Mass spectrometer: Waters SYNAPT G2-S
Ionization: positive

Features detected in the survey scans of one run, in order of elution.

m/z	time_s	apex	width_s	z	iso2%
560.233	644	4.2e2	6	-	-
316.155	644	3.9e2	1	-	-
1051.669	644	3.7e2	3	1	-
141.068	644	3.5e2	3	-	-
779.912	644	3.1e2	1	2	-
1027.031	644	2.7e2	3	2	-
243.169	644	2.6e2	1	-	-
785.915	644	2.6e2	2	-	-
1057.010	644	2.2e2	1	-	-
105.069	644	2.1e2	14	-	-
1026.535	644	4.8e2	2	2	-
524.287	644	3.8e2	2	-	-
468.277	644	3.6e2	2	-	-
1000.076	644	3.4e2	2	1	-
1105.499	644	3.1e2	4	-	-
541.245	644	3.1e2	5	-	-
368.185	644	3.0e2	4	-	-
463.265	644	2.7e2	4	-	-
1022.067	644	2.5e2	7	-	-
776.397	644	2.3e2	8	-	-
1011.570	645	4.0e2	3	-	-
1019.052	645	3.0e2	2	-	-
519.320	645	2.8e2	1	-	-
777.426	645	2.7e2	4	-	-
328.154	645	2.7e2	9	-	-
1003.578	645	2.5e2	3	-	-
520.236	645	4.5e2	8	-	-
322.258	645	4.3e2	2	-	-
520.195	645	4.1e2	5	-	-
1070.541	645	3.1e2	2	-	-
1012.079	645	2.4e2	1	-	-
1055.513	645	2.3e2	4	-	-
1037.027	645	2.2e2	1	-	-
1059.525	645	3.9e2	6	-	-
171.147	645	3.3e2	2	-	-
787.886	645	2.7e2	2	-	-
91.054	645	2.2e2	2	-	-
768.921	645	3.8e2	1	2	-
1030.048	645	3.8e2	2	-	-
1023.541	645	3.6e2	2	-	-
965.492	645	3.4e2	7	-	-
464.247	645	3.2e2	8	-	-
508.239	645	2.8e2	4	-	-
157.100	645	2.6e2	2	-	-
647.142	645	2.1e2	2	-	-
279.089	646	4.2e2	6	-	-
119.085	646	3.8e2	1	-	-
268.604	646	3.2e2	2	-	-
147.115	646	2.9e2	2	-	-
183.115	646	2.7e2	5	-	-
412.278	646	2.7e2	6	-	-
981.570	646	2.3e2	2	-	-
383.203	646	2.1e2	6	-	-
128.061	646	5.1e2	6	-	-
1023.555	646	4.3e2	3	-	-
520.245	646	3.7e2	2	-	-
589.138	646	3.5e2	2	-	-
542.235	646	2.9e2	9	-	-
947.591	646	2.5e2	2	1	-
1016.625	646	2.3e2	2	-	-
1038.541	646	4.2e2	2	-	-
483.250	646	3.8e2	3	2	-
161.131	646	3.5e2	8	-	-
538.743	646	3.4e2	5	-	-
541.255	646	3.2e2	4	-	-
1075.498	646	3.2e2	2	1	-
555.205	646	3.1e2	3	-	-
465.328	646	3.0e2	4	-	-
1054.539	646	2.8e2	1	-	-
356.185	646	2.8e2	5	-	-
777.924	646	2.2e2	3	-	-
524.269	646	4.7e2	2	-	-
553.164	646	3.7e2	5	-	-
229.156	646	3.7e2	5	-	-
540.265	646	3.0e2	2	-	-
502.302	646	4.8e2	8	-	-
1002.574	646	3.8e2	1	-	-
342.169	646	3.6e2	1	-	-
590.189	646	3.3e2	1	-	-
465.250	646	3.3e2	5	-	-
118.064	646	3.0e2	2	-	-
1017.113	646	2.8e2	6	-	-
768.906	646	2.5e2	3	-	-
559.215	646	2.3e2	6	-	-
503.223	646	2.2e2	7	-	-
1043.560	646	2.2e2	1	-	-
337.250	646	2.2e2	3	-	-
1071.529	646	2.2e2	2	-	-
596.201	647	3.2e2	8	-	-
322.259	647	2.7e2	2	-	-
175.144	647	2.3e2	2	-	-
591.140	647	2.2e2	7	-	-
1059.512	647	3.8e2	5	-	-
589.183	647	3.4e2	3	-	-
612.172	647	2.4e2	2	-	-
177.125	647	3.7e2	3	-	-
776.895	647	3.2e2	4	-	-
115.053	647	3.1e2	7	-	-
259.099	647	2.8e2	3	-	-
311.602	647	2.3e2	2	-	-
769.407	647	2.2e2	3	-	-
591.243	647	2.7e2	2	-	-
965.484	647	2.6e2	2	-	-
368.184	647	2.6e2	2	-	-
1107.495	647	2.2e2	1	-	-
268.104	647	4.6e2	1	-	-
589.142	647	3.4e2	6	-	-
625.158	648	2.8e2	2	-	-
505.272	648	4.7e2	2	-	-
557.223	648	2.8e2	3	-	-
252.117	648	2.2e2	4	-	-
97.968	648	4.3e2	6	-	-
520.180	648	2.4e2	4	-	-
483.247	648	2.2e2	3	-	-
606.231	649	2.2e2	3	-	-
536.202	653	3.3e2	3	-	-
142.965	653	2.3e2	2	-	-
591.245	653	2.1e2	2	-	-
502.165	653	3.0e2	1	-	-
524.265	653	2.8e2	2	-	-
556.209	653	3.1e2	1	-	-
467.285	654	3.6e2	1	-	-
520.243	654	2.7e2	3	-	-
545.261	654	2.3e2	10	-	-
98.960	654	5.1e2	6	-	-
558.215	654	2.7e2	2	-	-
133.927	654	2.8e2	2	-	-
125.985	654	3.2e2	1	-	-
147.116	654	2.6e2	1	-	-
524.281	654	2.1e2	3	-	-
501.306	655	2.3e2	1	-	-
100.956	655	2.4e2	4	-	-
141.957	656	3.3e2	2	-	-
517.186	656	3.4e2	1	-	-
115.956	656	2.6e2	1	-	-
486.257	656	4.0e2	3	-	-
518.321	656	2.4e2	3	-	-
517.324	656	4.5e2	2	-	-
517.190	656	3.0e2	2	-	-
501.302	656	2.4e2	2	-	-
171.147	656	2.4e2	3	-	-
999.591	656	2.2e2	2	-	-
467.272	656	2.2e2	4	-	-
536.203	657	2.6e2	1	-	-
321.257	657	2.2e2	3	-	-
133.929	657	3.2e2	1	-	-
483.292	659	3.5e2	2	-	-
553.205	659	3.0e2	3	-	-
126.970	660	3.3e2	2	-	-
523.288	660	2.2e2	2	-	-
500.292	660	3.2e2	1	-	-
172.975	660	2.6e2	1	-	-
517.184	660	2.3e2	4	-	-
100.956	660	4.1e2	1	-	-
131.928	660	3.9e2	2	-	-
480.270	661	2.4e2	2	-	-
225.145	661	3.6e2	2	-	-
486.258	661	2.6e2	4	-	-
102.012	663	2.8e2	1	-	-
126.971	663	4.1e2	5	-	-
170.094	664	2.3e2	3	-	-
480.273	664	2.7e2	2	-	-
411.012	666	2.5e2	4	2	-
466.286	666	2.2e2	1	-	-
139.987	666	4.2e2	4	-	-
482.290	666	3.4e2	2	1	-
142.965	666	2.2e2	3	-	-
104.008	667	2.3e2	2	-	-
538.242	667	4.9e2	1	-	-
131.928	667	3.7e2	6	-	-
141.957	667	2.8e2	2	-	-
214.915	668	2.8e2	2	-	-
136.060	668	2.2e2	2	-	-
125.986	668	2.4e2	2	-	-
538.250	668	2.4e2	1	-	-
172.976	668	2.3e2	1	-	-
279.091	669	3.5e2	2	-	-
98.961	670	3.7e2	5	-	-
606.207	671	3.7e2	3	-	-
115.958	671	2.1e2	6	-	-
611.170	672	3.7e2	4	1	53
606.227	672	2.9e2	5	-	-
131.928	672	2.9e2	4	-	-
1055.513	673	5.1e2	3	-	-
159.115	673	3.4e2	3	-	-
573.172	673	2.8e2	8	-	-
502.167	673	2.5e2	6	-	-
787.888	673	2.4e2	3	-	-
553.201	674	4.0e2	6	-	-
555.219	674	3.6e2	5	-	-
503.293	674	3.0e2	4	-	-
795.873	674	2.7e2	3	-	-
595.218	674	2.5e2	10	-	-
1039.529	674	5.3e2	3	-	-
1026.539	674	4.8e2	3	-	-
157.098	674	4.0e2	7	-	-
1019.061	674	2.5e2	7	-	-
594.235	674	2.4e2	3	-	-
298.221	674	2.1e2	5	-	-
1089.475	674	4.7e2	4	-	-
